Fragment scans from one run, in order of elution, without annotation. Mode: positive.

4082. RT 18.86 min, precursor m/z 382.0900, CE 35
mz: 112.0424, int: 2; mz: 131.1090, int: 2; mz: 177.0670, int: 4; mz: 179.1388, int: 3; mz: 209.0081, int: 4; mz: 210.0124, int: 4; mz: 211.0708, int: 11; mz: 235.0616, int: 3; mz: 235.9872, int: 6; mz: 251.0481, int: 26; mz: 252.0931, int: 44; mz: 253.0692, int: 100; mz: 306.0752, int: 6; mz: 307.0196, int: 12; mz: 364.1739, int: 3

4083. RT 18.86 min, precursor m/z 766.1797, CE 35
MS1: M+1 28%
mz: 259.1242, int: 12; mz: 305.1300, int: 10; mz: 309.7669, int: 14; mz: 327.1392, int: 9; mz: 357.9918, int: 8; mz: 359.1960, int: 8; mz: 399.2412, int: 9; mz: 407.2073, int: 8; mz: 434.0685, int: 100; mz: 435.9144, int: 22; mz: 461.3945, int: 13; mz: 492.4487, int: 9; mz: 535.3293, int: 10; mz: 563.5530, int: 8; mz: 603.3278, int: 21; mz: 612.8886, int: 9; mz: 685.8732, int: 8; mz: 695.7368, int: 21; mz: 700.4177, int: 13; mz: 716.3311, int: 9; mz: 718.9727, int: 10; mz: 728.3013, int: 11; mz: 730.0941, int: 18; mz: 730.8755, int: 9; mz: 734.4623, int: 8; mz: 745.5172, int: 25; mz: 747.5833, int: 18; mz: 748.3057, int: 45

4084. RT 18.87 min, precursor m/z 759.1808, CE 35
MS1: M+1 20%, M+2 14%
mz: 251.1246, int: 8; mz: 380.1370, int: 100; mz: 741.1382, int: 3

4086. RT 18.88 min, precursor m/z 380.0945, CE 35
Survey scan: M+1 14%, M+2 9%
mz: 177.0944, int: 4; mz: 208.9547, int: 12; mz: 233.9306, int: 5; mz: 251.0021, int: 100; mz: 305.0555, int: 12; mz: 362.1175, int: 2

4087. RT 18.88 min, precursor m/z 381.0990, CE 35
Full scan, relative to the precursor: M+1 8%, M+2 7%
mz: 177.0684, int: 4; mz: 178.1201, int: 4; mz: 209.0536, int: 9; mz: 210.0427, int: 6; mz: 233.9831, int: 2; mz: 234.9803, int: 5; mz: 250.9817, int: 57; mz: 252.0047, int: 100; mz: 305.1901, int: 4; mz: 306.1346, int: 14; mz: 363.0586, int: 4

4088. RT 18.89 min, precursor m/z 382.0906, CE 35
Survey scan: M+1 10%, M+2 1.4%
mz: 112.0233, int: 2; mz: 143.1634, int: 2; mz: 177.0018, int: 3; mz: 179.1023, int: 3; mz: 208.9374, int: 4; mz: 211.0505, int: 10; mz: 236.0254, int: 5; mz: 251.0855, int: 21; mz: 252.1611, int: 31; mz: 253.0252, int: 100; mz: 306.0925, int: 3; mz: 307.0931, int: 14; mz: 364.0523, int: 3

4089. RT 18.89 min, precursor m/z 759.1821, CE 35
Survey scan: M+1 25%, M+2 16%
mz: 251.0395, int: 9; mz: 305.0465, int: 2; mz: 380.1100, int: 100

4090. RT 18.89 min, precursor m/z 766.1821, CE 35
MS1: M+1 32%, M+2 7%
mz: 283.0315, int: 29; mz: 348.1445, int: 51; mz: 391.1697, int: 33; mz: 410.0709, int: 23; mz: 434.2805, int: 100; mz: 506.5601, int: 43; mz: 553.0225, int: 69; mz: 554.2342, int: 22; mz: 556.3968, int: 26; mz: 585.9550, int: 24; mz: 587.5790, int: 30; mz: 600.1165, int: 36; mz: 603.3858, int: 32; mz: 604.1181, int: 38; mz: 609.5550, int: 33; mz: 619.5540, int: 25; mz: 631.1365, int: 30; mz: 650.2875, int: 25; mz: 672.5674, int: 37; mz: 675.5315, int: 23; mz: 720.4056, int: 32; mz: 729.1718, int: 29; mz: 737.1451, int: 43; mz: 739.9066, int: 30; mz: 740.9085, int: 27; mz: 742.6134, int: 92; mz: 747.4504, int: 82; mz: 748.4173, int: 24

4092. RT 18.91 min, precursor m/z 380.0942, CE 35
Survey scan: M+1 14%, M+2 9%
mz: 177.0775, int: 4; mz: 208.9520, int: 11; mz: 233.9727, int: 4; mz: 251.0688, int: 100; mz: 305.0927, int: 12; mz: 362.0537, int: 2

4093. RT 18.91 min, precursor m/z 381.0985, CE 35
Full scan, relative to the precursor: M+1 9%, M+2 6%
mz: 177.0172, int: 5; mz: 178.1239, int: 3; mz: 208.9802, int: 11; mz: 210.0693, int: 9; mz: 233.9652, int: 3; mz: 235.0250, int: 5; mz: 251.0417, int: 58; mz: 252.0139, int: 100; mz: 305.0432, int: 3; mz: 306.0827, int: 14; mz: 363.0961, int: 4

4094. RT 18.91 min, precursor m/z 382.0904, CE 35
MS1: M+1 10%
mz: 131.1362, int: 2; mz: 177.0312, int: 3; mz: 179.0893, int: 3; mz: 208.9746, int: 2; mz: 209.9625, int: 3; mz: 211.0397, int: 12; mz: 235.9587, int: 5; mz: 251.0636, int: 18; mz: 252.1876, int: 27; mz: 253.0478, int: 100; mz: 306.0477, int: 2; mz: 307.0381, int: 16; mz: 363.9915, int: 3

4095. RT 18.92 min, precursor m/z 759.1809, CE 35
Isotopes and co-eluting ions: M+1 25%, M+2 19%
mz: 251.0386, int: 11; mz: 281.1324, int: 4; mz: 287.1246, int: 2; mz: 380.1383, int: 100; mz: 740.3016, int: 4; mz: 741.1968, int: 5

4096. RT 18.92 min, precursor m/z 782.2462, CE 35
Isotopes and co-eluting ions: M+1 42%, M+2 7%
mz: 342.0900, int: 15; mz: 402.0786, int: 27; mz: 403.1981, int: 34; mz: 434.1174, int: 99; mz: 435.0084, int: 10; mz: 435.8932, int: 24; mz: 501.2886, int: 12; mz: 521.4012, int: 15; mz: 570.5026, int: 15; mz: 583.3351, int: 18; mz: 586.4743, int: 11; mz: 590.0043, int: 15; mz: 602.0609, int: 16; mz: 615.3470, int: 10; mz: 620.4000, int: 13; mz: 635.3074, int: 13; mz: 652.6323, int: 23; mz: 653.3549, int: 70; mz: 657.8926, int: 23; mz: 677.3516, int: 12; mz: 690.2607, int: 12; mz: 696.4903, int: 22; mz: 707.1783, int: 12; mz: 707.8309, int: 14; mz: 752.5920, int: 45; mz: 763.9700, int: 100; mz: 765.3436, int: 95; mz: 769.1218, int: 71

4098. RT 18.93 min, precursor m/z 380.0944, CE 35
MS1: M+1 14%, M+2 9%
mz: 177.0265, int: 5; mz: 209.0359, int: 12; mz: 234.1093, int: 4; mz: 251.0343, int: 100; mz: 305.0782, int: 11; mz: 362.0941, int: 2

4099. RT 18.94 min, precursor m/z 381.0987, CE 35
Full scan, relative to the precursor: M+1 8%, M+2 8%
mz: 112.1318, int: 2; mz: 177.0838, int: 6; mz: 178.1531, int: 3; mz: 208.9627, int: 13; mz: 210.0875, int: 9; mz: 233.9189, int: 3; mz: 235.0342, int: 4; mz: 251.0620, int: 81; mz: 252.0338, int: 100; mz: 305.1081, int: 5; mz: 306.1413, int: 15; mz: 363.0771, int: 4

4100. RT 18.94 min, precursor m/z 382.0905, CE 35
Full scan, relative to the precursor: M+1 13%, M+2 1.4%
mz: 112.0909, int: 2; mz: 131.1493, int: 2; mz: 143.1628, int: 2; mz: 177.0694, int: 3; mz: 179.1399, int: 3; mz: 210.0065, int: 2; mz: 211.0178, int: 13; mz: 236.0150, int: 5; mz: 251.0910, int: 14; mz: 252.1748, int: 27; mz: 253.0951, int: 100; mz: 306.1108, int: 3; mz: 307.0908, int: 15; mz: 364.2219, int: 3

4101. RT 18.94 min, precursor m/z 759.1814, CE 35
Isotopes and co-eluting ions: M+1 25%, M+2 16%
mz: 251.1324, int: 9; mz: 380.0326, int: 100; mz: 741.0751, int: 2

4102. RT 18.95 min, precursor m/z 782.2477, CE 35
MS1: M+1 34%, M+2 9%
mz: 379.8282, int: 8; mz: 399.1359, int: 7; mz: 402.2164, int: 28; mz: 403.2285, int: 7; mz: 418.3491, int: 8; mz: 434.0682, int: 100; mz: 435.0079, int: 15; mz: 436.3090, int: 9; mz: 460.0363, int: 8; mz: 460.7213, int: 15; mz: 472.5538, int: 10; mz: 549.3721, int: 9; mz: 597.1736, int: 7; mz: 601.5424, int: 16; mz: 616.2419, int: 12; mz: 652.0082, int: 6; mz: 653.1633, int: 46; mz: 664.0635, int: 8; mz: 741.3431, int: 7; mz: 742.4370, int: 15; mz: 746.5146, int: 8; mz: 750.4866, int: 6; mz: 755.9369, int: 25; mz: 764.0770, int: 52; mz: 765.1425, int: 12; mz: 766.3879, int: 14; mz: 769.2708, int: 33; mz: 770.1730, int: 41

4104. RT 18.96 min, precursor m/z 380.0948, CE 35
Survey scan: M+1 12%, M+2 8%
mz: 177.1153, int: 5; mz: 208.9775, int: 11; mz: 234.0251, int: 5; mz: 251.0862, int: 100; mz: 305.0481, int: 12

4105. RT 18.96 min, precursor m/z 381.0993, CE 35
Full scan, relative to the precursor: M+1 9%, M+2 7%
mz: 131.0815, int: 2; mz: 143.0479, int: 3; mz: 177.0360, int: 4; mz: 178.0971, int: 3; mz: 208.9404, int: 12; mz: 210.0089, int: 9; mz: 233.9276, int: 3; mz: 234.9986, int: 4; mz: 251.0108, int: 64; mz: 252.0125, int: 100; mz: 305.1013, int: 4; mz: 306.0839, int: 15; mz: 313.0328, int: 2; mz: 362.9868, int: 4

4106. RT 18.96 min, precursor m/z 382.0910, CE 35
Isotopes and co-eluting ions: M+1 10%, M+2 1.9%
mz: 131.0877, int: 2; mz: 143.0797, int: 2; mz: 177.0038, int: 3; mz: 179.1089, int: 3; mz: 208.9818, int: 4; mz: 210.1127, int: 2; mz: 210.9534, int: 13; mz: 235.1658, int: 2; mz: 236.1038, int: 4; mz: 251.0207, int: 20; mz: 252.1624, int: 35; mz: 253.0293, int: 100; mz: 306.2763, int: 5; mz: 307.1657, int: 14; mz: 313.9825, int: 2; mz: 364.0619, int: 3

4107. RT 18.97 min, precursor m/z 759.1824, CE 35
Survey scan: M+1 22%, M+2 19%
mz: 251.0784, int: 9; mz: 380.0251, int: 100

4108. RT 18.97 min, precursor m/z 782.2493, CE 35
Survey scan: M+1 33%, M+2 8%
mz: 308.1232, int: 6; mz: 310.1920, int: 6; mz: 343.8959, int: 7; mz: 401.2057, int: 7; mz: 402.1581, int: 7; mz: 403.0969, int: 12; mz: 404.1353, int: 7; mz: 434.0398, int: 100; mz: 436.0472, int: 13; mz: 518.3818, int: 6; mz: 519.0445, int: 6; mz: 583.3016, int: 6; mz: 601.8536, int: 18; mz: 615.3454, int: 7; mz: 620.2597, int: 12; mz: 642.3055, int: 7; mz: 658.2303, int: 6; mz: 719.2013, int: 6; mz: 746.2439, int: 11; mz: 750.1962, int: 12; mz: 752.6632, int: 18; mz: 755.5121, int: 8; mz: 758.0255, int: 28; mz: 763.1823, int: 22; mz: 764.0539, int: 81; mz: 764.7665, int: 14; mz: 768.2247, int: 14; mz: 769.1970, int: 59

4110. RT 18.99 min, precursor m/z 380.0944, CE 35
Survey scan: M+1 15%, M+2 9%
mz: 112.0060, int: 2; mz: 177.0716, int: 5; mz: 209.0412, int: 12; mz: 233.9226, int: 5; mz: 251.0347, int: 100; mz: 305.0600, int: 10; mz: 362.0538, int: 2

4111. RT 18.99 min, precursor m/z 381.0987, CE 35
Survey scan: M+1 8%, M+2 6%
mz: 111.9960, int: 2; mz: 143.1136, int: 2; mz: 177.0027, int: 6; mz: 178.1441, int: 3; mz: 208.9583, int: 12; mz: 209.9885, int: 9; mz: 233.8592, int: 4; mz: 234.9955, int: 6; mz: 251.0761, int: 70; mz: 252.0339, int: 100; mz: 305.1081, int: 5; mz: 306.1082, int: 16; mz: 313.1071, int: 3; mz: 363.0887, int: 3

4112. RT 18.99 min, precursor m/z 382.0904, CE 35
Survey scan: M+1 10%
mz: 177.0077, int: 3; mz: 179.1194, int: 3; mz: 210.0636, int: 2; mz: 211.0499, int: 12; mz: 236.0294, int: 5; mz: 251.0075, int: 16; mz: 252.0996, int: 28; mz: 252.9861, int: 100; mz: 306.0225, int: 3; mz: 307.0634, int: 13; mz: 314.0193, int: 3; mz: 364.1572, int: 2

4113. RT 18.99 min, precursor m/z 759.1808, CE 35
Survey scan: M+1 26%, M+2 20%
mz: 245.2888, int: 2; mz: 251.0074, int: 10; mz: 282.1905, int: 3; mz: 305.2508, int: 2; mz: 380.1642, int: 100; mz: 740.5209, int: 2; mz: 741.3029, int: 6

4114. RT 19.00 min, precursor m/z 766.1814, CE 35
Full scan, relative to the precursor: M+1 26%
mz: 328.4061, int: 16; mz: 392.3332, int: 13; mz: 418.2308, int: 19; mz: 424.3964, int: 13; mz: 432.1711, int: 15; mz: 434.1641, int: 37; mz: 445.2473, int: 16; mz: 516.2214, int: 15; mz: 536.0767, int: 26; mz: 556.2259, int: 20; mz: 567.7076, int: 17; mz: 574.3195, int: 16; mz: 585.8035, int: 15; mz: 590.5524, int: 14; mz: 637.4371, int: 13; mz: 659.9720, int: 20; mz: 679.2439, int: 15; mz: 692.2875, int: 22; mz: 693.9257, int: 18; mz: 706.6365, int: 35; mz: 722.8411, int: 22; mz: 729.7731, int: 17; mz: 732.1597, int: 23; mz: 734.4831, int: 19; mz: 742.2502, int: 24; mz: 747.7099, int: 68; mz: 748.3699, int: 30; mz: 752.9152, int: 100

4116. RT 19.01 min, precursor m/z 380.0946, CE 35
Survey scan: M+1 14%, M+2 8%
mz: 177.0529, int: 5; mz: 208.9857, int: 13; mz: 233.8710, int: 5; mz: 251.0454, int: 100; mz: 305.1133, int: 12; mz: 312.0065, int: 4; mz: 362.0847, int: 3

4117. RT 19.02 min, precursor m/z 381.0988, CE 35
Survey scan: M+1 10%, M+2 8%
mz: 177.0791, int: 4; mz: 178.1044, int: 2; mz: 209.0303, int: 12; mz: 210.0254, int: 10; mz: 233.9319, int: 3; mz: 234.9902, int: 4; mz: 251.0784, int: 62; mz: 252.0497, int: 100; mz: 288.0037, int: 3; mz: 305.0496, int: 3; mz: 306.0548, int: 14; mz: 313.0452, int: 6; mz: 363.0472, int: 3

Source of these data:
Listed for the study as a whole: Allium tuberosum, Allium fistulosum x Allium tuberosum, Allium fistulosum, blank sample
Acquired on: LTQ-FT (Thermo Fisher Scientific)
Sample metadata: organism: Allium tuberosum; tissue: leaf; cultivar: Kinumidori
Project: Comaparaive metabolite analysis of three Allium species
Accession: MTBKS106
